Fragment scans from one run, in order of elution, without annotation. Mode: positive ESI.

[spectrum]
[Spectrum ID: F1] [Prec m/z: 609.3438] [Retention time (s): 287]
m/z, RelativeIntensity
609.344, 10000

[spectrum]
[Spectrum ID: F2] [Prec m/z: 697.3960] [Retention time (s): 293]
m/z, RelativeIntensity
697.398, 10000

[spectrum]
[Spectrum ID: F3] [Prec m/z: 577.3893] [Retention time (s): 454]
m/z, RelativeIntensity
577.388, 10000

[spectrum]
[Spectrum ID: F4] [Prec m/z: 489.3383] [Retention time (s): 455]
m/z, RelativeIntensity
489.337, 10000
383.157, 1364
419.176, 1283
365.141, 1261
401.168, 996
420.177, 471

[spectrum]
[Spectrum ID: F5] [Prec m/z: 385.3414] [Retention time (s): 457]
m/z, RelativeIntensity
269.247, 10000
161.093, 8413
127.039, 4814
144.067, 3752
273.216, 850
128.042, 693
162.096, 612
143.083, 504

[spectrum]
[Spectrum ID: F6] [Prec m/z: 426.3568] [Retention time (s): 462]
m/z, RelativeIntensity
307.263, 10000
308.266, 2559
426.356, 1696
95.086, 765
109.103, 408
309.268, 367
135.119, 272
209.150, 270
137.132, 255
149.134, 252

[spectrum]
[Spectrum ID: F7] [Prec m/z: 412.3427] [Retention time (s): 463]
m/z, RelativeIntensity
170.082, 10000
153.055, 8921
152.071, 3677
171.081, 1700
187.110, 1505
125.061, 1494
124.077, 1472
154.059, 1472
299.231, 1169
282.209, 1125

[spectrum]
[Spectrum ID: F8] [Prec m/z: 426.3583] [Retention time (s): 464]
m/z, RelativeIntensity
307.263, 10000
308.266, 2241
426.356, 1809
95.086, 612
109.102, 441
123.118, 297
309.270, 296
119.086, 234

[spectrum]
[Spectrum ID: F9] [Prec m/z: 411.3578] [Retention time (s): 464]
m/z, RelativeIntensity
170.082, 10000
153.056, 8652
152.071, 3499
125.060, 1641
124.077, 1342
187.108, 1066
154.057, 873
169.097, 862
282.206, 850
171.085, 796

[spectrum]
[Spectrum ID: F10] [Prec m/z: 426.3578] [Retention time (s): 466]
m/z, RelativeIntensity
307.263, 10000
308.266, 2378
426.356, 2102
95.086, 621
109.101, 564
123.117, 304
309.265, 256
121.104, 234

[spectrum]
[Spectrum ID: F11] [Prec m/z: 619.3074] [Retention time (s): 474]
m/z, RelativeIntensity
619.308, 10000
499.361, 856
500.372, 419

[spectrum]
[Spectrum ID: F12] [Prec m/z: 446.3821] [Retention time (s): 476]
m/z, RelativeIntensity
283.262, 10000
284.267, 2266
446.383, 1006
401.163, 829
383.156, 655
365.141, 460
419.180, 429
420.172, 349
285.268, 280
392.150, 270

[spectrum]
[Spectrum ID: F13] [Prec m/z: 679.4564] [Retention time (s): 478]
m/z, RelativeIntensity
679.458, 10000
679.562, 397

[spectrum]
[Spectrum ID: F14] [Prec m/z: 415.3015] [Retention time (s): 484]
m/z, RelativeIntensity
415.301, 10000
132.103, 1454
309.277, 1182
295.263, 844
281.247, 624
310.281, 604
296.267, 377
133.106, 303
282.253, 251
150.110, 195

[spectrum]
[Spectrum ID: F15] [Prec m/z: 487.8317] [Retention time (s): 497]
m/z, RelativeIntensity
133.086, 10000
333.187, 8335
177.115, 4666
289.162, 3501
199.100, 3193
419.213, 3057
144.075, 3027

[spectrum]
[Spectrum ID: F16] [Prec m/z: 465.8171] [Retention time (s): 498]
m/z, RelativeIntensity
463.300, 10000
464.305, 6177
377.210, 876
333.189, 872
199.099, 867
177.111, 798
337.166, 793
144.077, 641
289.167, 563

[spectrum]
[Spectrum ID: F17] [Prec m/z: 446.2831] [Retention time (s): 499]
m/z, RelativeIntensity
446.283, 10000
443.332, 1698
133.089, 1515
443.785, 1353
289.162, 985
144.076, 897
377.209, 801

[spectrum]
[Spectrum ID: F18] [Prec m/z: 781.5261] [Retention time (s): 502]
m/z, RelativeIntensity
781.526, 10000

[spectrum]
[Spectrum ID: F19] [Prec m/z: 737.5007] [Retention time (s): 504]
m/z, RelativeIntensity
737.500, 10000

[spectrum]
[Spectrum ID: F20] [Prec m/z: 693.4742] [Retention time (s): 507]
m/z, RelativeIntensity
693.473, 10000

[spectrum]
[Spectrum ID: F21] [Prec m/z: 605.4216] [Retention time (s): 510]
m/z, RelativeIntensity
605.421, 10000

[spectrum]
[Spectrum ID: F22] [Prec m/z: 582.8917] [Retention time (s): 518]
m/z, RelativeIntensity
133.086, 10000
177.113, 7412
333.187, 5513
144.079, 5347
188.104, 3652
221.137, 2881
375.196, 2734
166.091, 2338
199.096, 2234

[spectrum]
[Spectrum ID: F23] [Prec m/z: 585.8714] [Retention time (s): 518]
m/z, RelativeIntensity
585.871, 10000
177.114, 1023
133.084, 737
377.215, 595
333.185, 556

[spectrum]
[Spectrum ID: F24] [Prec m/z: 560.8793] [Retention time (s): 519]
m/z, RelativeIntensity
177.112, 10000
166.090, 9912
333.190, 8599
133.087, 7178
144.078, 6323
377.220, 6016
188.103, 4355
289.161, 3916
210.116, 3567
413.281, 3325

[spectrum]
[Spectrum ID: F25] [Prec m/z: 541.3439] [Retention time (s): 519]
m/z, RelativeIntensity
541.343, 10000
144.076, 651
133.087, 450
333.189, 381
538.833, 375
177.113, 369
289.163, 330
377.212, 327
538.337, 242
221.138, 237

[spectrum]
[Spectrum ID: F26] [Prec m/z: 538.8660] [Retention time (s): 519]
m/z, RelativeIntensity
133.086, 10000
177.112, 9805
333.188, 5239
166.090, 4421
144.076, 4219
377.212, 4014
525.281, 2352
289.163, 2284
175.100, 2264
413.291, 2070

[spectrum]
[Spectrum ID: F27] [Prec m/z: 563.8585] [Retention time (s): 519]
m/z, RelativeIntensity
563.857, 10000
561.396, 3093
133.086, 929
177.112, 688
144.081, 601
427.209, 601
188.104, 514
377.213, 502

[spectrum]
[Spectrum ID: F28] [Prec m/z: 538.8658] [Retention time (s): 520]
m/z, RelativeIntensity
133.087, 10000
177.113, 8867
144.078, 7324
377.212, 6089
166.090, 5225
333.190, 4663
289.158, 3179
221.139, 2461
375.198, 2000
463.246, 1978

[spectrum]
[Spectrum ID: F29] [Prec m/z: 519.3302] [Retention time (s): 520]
m/z, RelativeIntensity
519.330, 10000
517.368, 1384
133.087, 511
144.077, 475
166.089, 422
177.113, 399
333.189, 224
516.820, 216
516.317, 208
377.212, 204

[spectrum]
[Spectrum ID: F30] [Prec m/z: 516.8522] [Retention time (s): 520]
m/z, RelativeIntensity
177.112, 10000
133.086, 9243
333.188, 8311
144.077, 8179
166.090, 5229
377.215, 4502
289.161, 3757
421.236, 3320
188.103, 3210
221.138, 3201

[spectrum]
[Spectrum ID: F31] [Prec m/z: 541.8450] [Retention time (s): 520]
m/z, RelativeIntensity
541.845, 10000
133.088, 916
177.112, 699
144.078, 580
166.087, 547
421.235, 498
333.189, 440
525.297, 401
221.141, 338
188.105, 333

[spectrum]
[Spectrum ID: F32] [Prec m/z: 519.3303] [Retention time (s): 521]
m/z, RelativeIntensity
519.330, 10000
517.370, 1077
133.087, 637
177.113, 464
144.077, 372
516.820, 320
333.188, 292
377.217, 257
166.090, 217
421.237, 208

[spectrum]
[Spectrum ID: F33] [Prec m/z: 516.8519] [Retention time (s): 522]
m/z, RelativeIntensity
177.112, 10000
133.088, 9595
333.186, 6841
221.138, 5894
144.076, 5581
166.090, 5146
289.160, 4604
377.218, 3889
102.069, 2971
188.102, 2939

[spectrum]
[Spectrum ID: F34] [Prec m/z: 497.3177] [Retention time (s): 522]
m/z, RelativeIntensity
497.318, 10000
133.086, 549
144.076, 428
333.188, 401
177.113, 349
377.214, 308
481.265, 269
494.809, 268
494.304, 229
289.161, 191

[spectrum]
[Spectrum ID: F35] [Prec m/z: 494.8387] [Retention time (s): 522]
m/z, RelativeIntensity
177.114, 10000
144.078, 8566
133.087, 7762
333.185, 6890
377.214, 4603
289.163, 3563
421.237, 2923
481.255, 2856
188.105, 2728
166.088, 2661

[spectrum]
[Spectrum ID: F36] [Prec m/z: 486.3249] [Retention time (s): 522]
m/z, RelativeIntensity
311.292, 10000
333.189, 9321
133.087, 6499
377.213, 5527
289.164, 4250
177.111, 4075
144.075, 2617
413.292, 2500
430.382, 2308
312.294, 2220

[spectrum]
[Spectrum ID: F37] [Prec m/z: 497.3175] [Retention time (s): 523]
m/z, RelativeIntensity
497.317, 10000
333.187, 520
177.115, 452
144.077, 421
494.812, 417
166.091, 413
289.160, 398
133.088, 347
221.136, 342
377.215, 298

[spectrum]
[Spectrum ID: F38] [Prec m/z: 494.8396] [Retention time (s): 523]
m/z, RelativeIntensity
133.087, 10000
177.112, 9458
144.077, 6929
377.210, 5889
333.186, 4788
166.089, 4231
289.163, 3203
419.222, 3062
481.273, 2874
131.069, 2849

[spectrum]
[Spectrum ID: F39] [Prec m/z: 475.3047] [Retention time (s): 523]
m/z, RelativeIntensity
475.304, 10000
473.342, 1611
133.088, 551
472.800, 485
333.189, 477
177.113, 453
144.077, 308
463.249, 279
472.297, 265
311.293, 263

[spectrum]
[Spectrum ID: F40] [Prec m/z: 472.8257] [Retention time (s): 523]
m/z, RelativeIntensity
333.189, 10000
133.087, 6760
177.111, 6599
377.211, 6509
144.077, 5680
311.295, 4460
166.089, 3864
289.164, 3411
419.224, 3118
413.283, 2502

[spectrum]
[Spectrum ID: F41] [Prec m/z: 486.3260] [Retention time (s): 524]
m/z, RelativeIntensity
311.294, 10000
430.387, 7310
133.086, 4050
481.249, 3262
309.278, 3010
289.164, 2634
375.201, 2563
333.187, 2258
221.138, 2133
166.090, 2097

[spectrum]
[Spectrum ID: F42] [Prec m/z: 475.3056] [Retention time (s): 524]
m/z, RelativeIntensity
475.304, 10000
473.341, 1278
133.087, 734
177.115, 614
144.077, 559
472.797, 547
472.295, 474
377.215, 441
311.296, 438
375.200, 403

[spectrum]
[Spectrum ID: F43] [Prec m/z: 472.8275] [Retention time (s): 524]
m/z, RelativeIntensity
133.088, 10000
177.113, 8925
333.187, 6144
144.078, 5351
221.138, 4391
377.212, 4049
217.104, 3066
437.235, 2852
419.225, 2652
311.294, 2533

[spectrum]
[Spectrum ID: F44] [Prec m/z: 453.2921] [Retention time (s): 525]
m/z, RelativeIntensity
453.292, 10000
450.782, 705
450.284, 682
177.113, 544
133.088, 355
333.188, 322
289.160, 294
144.075, 270
377.215, 267
399.269, 245

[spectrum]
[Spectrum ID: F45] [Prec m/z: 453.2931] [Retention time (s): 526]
m/z, RelativeIntensity
453.292, 10000
450.789, 788
133.086, 735
450.282, 655
177.111, 461
333.188, 412
377.223, 374
334.190, 353
289.162, 348
166.092, 346

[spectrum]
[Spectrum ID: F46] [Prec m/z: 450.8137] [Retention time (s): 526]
m/z, RelativeIntensity
369.298, 10000
370.301, 3767
133.085, 2837
289.161, 1731
333.187, 1638
144.078, 1631
233.074, 1383
428.270, 1255
166.089, 1227
277.096, 1156

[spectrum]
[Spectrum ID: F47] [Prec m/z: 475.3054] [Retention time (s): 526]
m/z, RelativeIntensity
475.304, 10000
473.344, 2883
177.112, 1454
472.801, 1300
472.290, 1097
311.296, 1091
133.086, 733
377.214, 727
375.202, 684

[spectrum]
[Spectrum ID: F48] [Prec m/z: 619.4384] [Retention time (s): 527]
m/z, RelativeIntensity
619.438, 10000
617.458, 138

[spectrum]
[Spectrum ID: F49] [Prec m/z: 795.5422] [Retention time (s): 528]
m/z, RelativeIntensity
795.543, 10000

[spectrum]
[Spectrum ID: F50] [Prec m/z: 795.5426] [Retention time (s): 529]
m/z, RelativeIntensity
795.542, 10000

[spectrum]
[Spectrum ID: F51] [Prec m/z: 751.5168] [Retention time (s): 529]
m/z, RelativeIntensity
751.516, 10000

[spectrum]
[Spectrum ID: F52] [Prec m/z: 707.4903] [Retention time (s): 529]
m/z, RelativeIntensity
707.490, 10000
707.364, 159

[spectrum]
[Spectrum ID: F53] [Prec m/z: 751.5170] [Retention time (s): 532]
m/z, RelativeIntensity
751.517, 10000
663.450, 207
133.086, 159

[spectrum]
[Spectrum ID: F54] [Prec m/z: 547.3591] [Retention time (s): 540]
m/z, RelativeIntensity
547.360, 10000
545.368, 633

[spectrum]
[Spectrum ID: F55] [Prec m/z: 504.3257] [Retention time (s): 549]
m/z, RelativeIntensity
504.325, 10000
166.091, 1320
333.188, 1260
377.212, 975
501.820, 947
177.114, 866
221.137, 585

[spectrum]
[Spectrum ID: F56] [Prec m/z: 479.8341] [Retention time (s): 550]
m/z, RelativeIntensity
177.111, 10000
133.087, 9980
144.076, 8052
377.218, 5063
283.179, 3943
166.087, 3796
333.184, 3777
421.244, 2925
419.218, 2532
375.198, 2490

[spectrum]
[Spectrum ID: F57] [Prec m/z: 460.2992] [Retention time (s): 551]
m/z, RelativeIntensity
460.298, 10000
310.283, 1251
133.088, 654
166.091, 603
457.295, 471
309.272, 464
311.289, 445
458.303, 442
144.079, 414
437.225, 376

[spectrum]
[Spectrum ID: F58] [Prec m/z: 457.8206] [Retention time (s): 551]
m/z, RelativeIntensity
309.278, 10000
310.282, 2262
323.291, 622
97.102, 549
375.207, 487
339.324, 473
337.307, 428
175.102, 394
437.244, 387
133.088, 383

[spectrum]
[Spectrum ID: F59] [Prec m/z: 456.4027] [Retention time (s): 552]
m/z, RelativeIntensity
309.278, 10000
310.281, 3381
456.399, 1810
333.188, 787
337.305, 709
289.166, 701
421.235, 660
133.088, 639
166.089, 548
435.285, 540

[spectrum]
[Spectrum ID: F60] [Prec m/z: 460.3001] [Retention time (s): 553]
m/z, RelativeIntensity
460.295, 10000
310.281, 3210
458.303, 1414

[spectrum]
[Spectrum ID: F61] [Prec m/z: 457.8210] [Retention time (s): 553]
m/z, RelativeIntensity
309.278, 10000
310.280, 1425
337.306, 1145
311.288, 492

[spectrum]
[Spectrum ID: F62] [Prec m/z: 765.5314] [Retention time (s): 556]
m/z, RelativeIntensity
765.533, 10000

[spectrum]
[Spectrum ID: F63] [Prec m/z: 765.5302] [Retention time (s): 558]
m/z, RelativeIntensity
765.529, 10000

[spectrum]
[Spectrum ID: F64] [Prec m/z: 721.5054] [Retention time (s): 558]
m/z, RelativeIntensity
721.504, 10000

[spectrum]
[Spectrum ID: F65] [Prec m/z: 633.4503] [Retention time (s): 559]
m/z, RelativeIntensity
633.452, 10000

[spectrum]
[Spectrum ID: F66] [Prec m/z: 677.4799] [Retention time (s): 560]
m/z, RelativeIntensity
677.480, 10000

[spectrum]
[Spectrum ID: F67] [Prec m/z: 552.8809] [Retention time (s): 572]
m/z, RelativeIntensity
289.166, 10000
133.088, 8984
333.191, 7061
221.137, 6631
525.272, 6416
377.214, 6255

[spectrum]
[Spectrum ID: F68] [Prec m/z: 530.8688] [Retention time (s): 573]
m/z, RelativeIntensity
177.114, 10000
221.137, 8643
133.086, 8057
377.209, 7798
144.078, 5146
333.185, 5112
525.285, 4563
289.163, 4238
421.238, 4175
166.091, 4077

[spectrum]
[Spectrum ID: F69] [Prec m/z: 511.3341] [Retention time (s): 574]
m/z, RelativeIntensity
511.333, 10000
333.192, 840
177.109, 734
166.093, 598
377.215, 581
144.076, 522
479.234, 499
221.135, 488
508.830, 471
481.261, 420

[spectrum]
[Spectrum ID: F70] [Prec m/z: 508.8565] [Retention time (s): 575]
m/z, RelativeIntensity
133.086, 10000
177.114, 7900
144.078, 6201
333.190, 6201
377.212, 5918
166.089, 3899
289.160, 3279
188.102, 3259
221.138, 3181
463.254, 2681

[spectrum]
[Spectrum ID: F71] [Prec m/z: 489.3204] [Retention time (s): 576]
m/z, RelativeIntensity
489.319, 10000
133.085, 815
177.112, 693
481.261, 493
144.075, 452
486.818, 381
166.089, 359
289.163, 296
487.352, 294
333.186, 270

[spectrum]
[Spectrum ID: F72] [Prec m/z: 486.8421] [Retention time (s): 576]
m/z, RelativeIntensity
133.087, 10000
144.076, 9956
333.188, 6538
481.261, 5806
377.214, 5527
177.110, 5420
221.138, 5269
166.091, 4214
117.092, 3743
378.211, 3333

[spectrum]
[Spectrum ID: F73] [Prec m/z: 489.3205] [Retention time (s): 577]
m/z, RelativeIntensity
489.319, 10000
177.111, 859
377.215, 790
333.185, 717
144.077, 706
481.261, 634
133.090, 560
166.089, 521
486.811, 378
188.100, 370

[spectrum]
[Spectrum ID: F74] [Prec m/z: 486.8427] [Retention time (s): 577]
m/z, RelativeIntensity
144.078, 10000
166.089, 6406
133.088, 6074
481.262, 5864
421.241, 5439
177.113, 4563
377.210, 4492
375.195, 3003
211.245, 2742
333.188, 2671

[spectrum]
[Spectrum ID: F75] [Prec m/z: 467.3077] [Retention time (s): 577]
m/z, RelativeIntensity
467.306, 10000
177.112, 988
464.301, 865
133.085, 800
464.803, 662
437.242, 629
377.214, 607
333.182, 589
166.089, 356
144.077, 337

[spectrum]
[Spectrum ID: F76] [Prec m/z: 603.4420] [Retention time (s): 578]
m/z, RelativeIntensity
603.442, 10000
603.288, 142

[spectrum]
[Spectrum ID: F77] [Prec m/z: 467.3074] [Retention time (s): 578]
m/z, RelativeIntensity
467.308, 10000
133.087, 1281
464.805, 917
177.114, 834
437.235, 635
144.079, 575
377.211, 544
441.319, 411
289.161, 363
335.188, 360

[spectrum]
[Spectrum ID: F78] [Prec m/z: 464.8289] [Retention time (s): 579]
m/z, RelativeIntensity
377.215, 10000
133.089, 7476
177.115, 6899
333.189, 6382
144.077, 5469
437.241, 5137
334.192, 4802
289.159, 4680
221.137, 4529
442.285, 4011

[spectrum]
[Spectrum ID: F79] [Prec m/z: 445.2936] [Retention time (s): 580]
m/z, RelativeIntensity
445.290, 10000
311.294, 7246
437.225, 2595
133.087, 1962
144.080, 1350
333.184, 1339
175.097, 1202
312.297, 1150
443.333, 1108

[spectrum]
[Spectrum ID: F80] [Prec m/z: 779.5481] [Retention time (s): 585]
m/z, RelativeIntensity
779.546, 10000
398.266, 303

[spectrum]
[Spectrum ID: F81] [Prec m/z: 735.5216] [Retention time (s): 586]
m/z, RelativeIntensity
735.520, 10000
133.090, 124

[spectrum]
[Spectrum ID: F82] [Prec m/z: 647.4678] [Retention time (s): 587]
m/z, RelativeIntensity
647.469, 10000

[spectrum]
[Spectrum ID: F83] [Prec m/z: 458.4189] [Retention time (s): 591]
m/z, RelativeIntensity
311.293, 10000
312.299, 2603
458.418, 1405
339.323, 765
313.300, 491

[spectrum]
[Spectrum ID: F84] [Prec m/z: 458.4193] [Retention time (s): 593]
m/z, RelativeIntensity
311.294, 10000
312.298, 2734
458.422, 1150
313.298, 604

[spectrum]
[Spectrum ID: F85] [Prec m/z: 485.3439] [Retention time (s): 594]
m/z, RelativeIntensity
485.344, 10000
365.336, 650

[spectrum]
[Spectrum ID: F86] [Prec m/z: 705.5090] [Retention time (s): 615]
m/z, RelativeIntensity
705.509, 10000

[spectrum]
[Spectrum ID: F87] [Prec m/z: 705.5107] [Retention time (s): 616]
m/z, RelativeIntensity
705.510, 10000
133.087, 166

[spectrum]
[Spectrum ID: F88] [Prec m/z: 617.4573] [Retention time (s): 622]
m/z, RelativeIntensity
617.456, 10000
617.283, 92

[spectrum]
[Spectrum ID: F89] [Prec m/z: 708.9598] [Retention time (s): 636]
m/z, RelativeIntensity
708.963, 10000
133.086, 1549
166.092, 925
144.076, 909
421.241, 871

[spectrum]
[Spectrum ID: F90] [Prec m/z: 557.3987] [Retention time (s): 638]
m/z, RelativeIntensity
557.399, 10000
555.424, 746

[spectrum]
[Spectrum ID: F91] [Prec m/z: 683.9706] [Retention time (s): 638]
m/z, RelativeIntensity
166.089, 10000
133.087, 9712
144.076, 8706
177.110, 7358
188.102, 4856
221.137, 4626
210.114, 3965
333.190, 3679
399.279, 3074
443.297, 3074

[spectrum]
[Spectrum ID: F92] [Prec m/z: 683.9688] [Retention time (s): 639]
m/z, RelativeIntensity
133.088, 10000
188.104, 5898
177.115, 5469
166.087, 4375
221.139, 4375

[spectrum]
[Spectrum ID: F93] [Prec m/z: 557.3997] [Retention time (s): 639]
m/z, RelativeIntensity
557.399, 10000
555.423, 1006

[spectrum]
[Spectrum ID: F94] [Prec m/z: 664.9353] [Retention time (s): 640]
m/z, RelativeIntensity
664.935, 10000
133.086, 1058
166.091, 943
144.077, 917
177.113, 866
221.138, 552
421.246, 473
469.354, 441
188.104, 408

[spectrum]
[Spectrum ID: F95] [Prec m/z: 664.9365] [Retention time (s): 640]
m/z, RelativeIntensity
664.938, 10000
133.087, 736
188.103, 593
144.078, 538
177.115, 517
377.214, 456
232.129, 398
421.238, 386
422.240, 386

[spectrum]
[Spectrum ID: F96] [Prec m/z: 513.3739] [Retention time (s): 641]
m/z, RelativeIntensity
513.374, 10000
511.392, 1160

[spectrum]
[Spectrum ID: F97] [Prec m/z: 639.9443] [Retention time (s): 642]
m/z, RelativeIntensity
144.077, 10000
133.086, 6514
177.112, 4006
188.104, 3438
166.090, 3015
221.145, 2615
199.132, 2410
333.192, 2203
117.092, 2009
199.094, 1622

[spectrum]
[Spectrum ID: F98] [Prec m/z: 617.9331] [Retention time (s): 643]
m/z, RelativeIntensity
177.114, 10000
615.443, 9419
133.087, 9072
144.077, 6396
221.140, 5337
166.091, 4836
333.192, 4099
421.243, 3826
210.116, 3464
513.383, 3105

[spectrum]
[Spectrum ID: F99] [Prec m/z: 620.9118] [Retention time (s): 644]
m/z, RelativeIntensity
620.912, 10000
144.076, 1089
133.086, 721
166.090, 644
177.116, 617
333.189, 601
134.090, 577
377.216, 387

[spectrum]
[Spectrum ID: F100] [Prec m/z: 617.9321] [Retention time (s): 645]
m/z, RelativeIntensity
144.078, 10000
133.089, 8657
177.114, 6294
333.186, 4983
615.443, 4792
166.090, 4622
188.104, 4172
221.138, 3535
377.216, 3464
232.132, 3018

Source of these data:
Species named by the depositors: Homo sapiens
Mass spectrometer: maXis
Material: child mattress dust
Health: asthma
Project: Mattress Dust
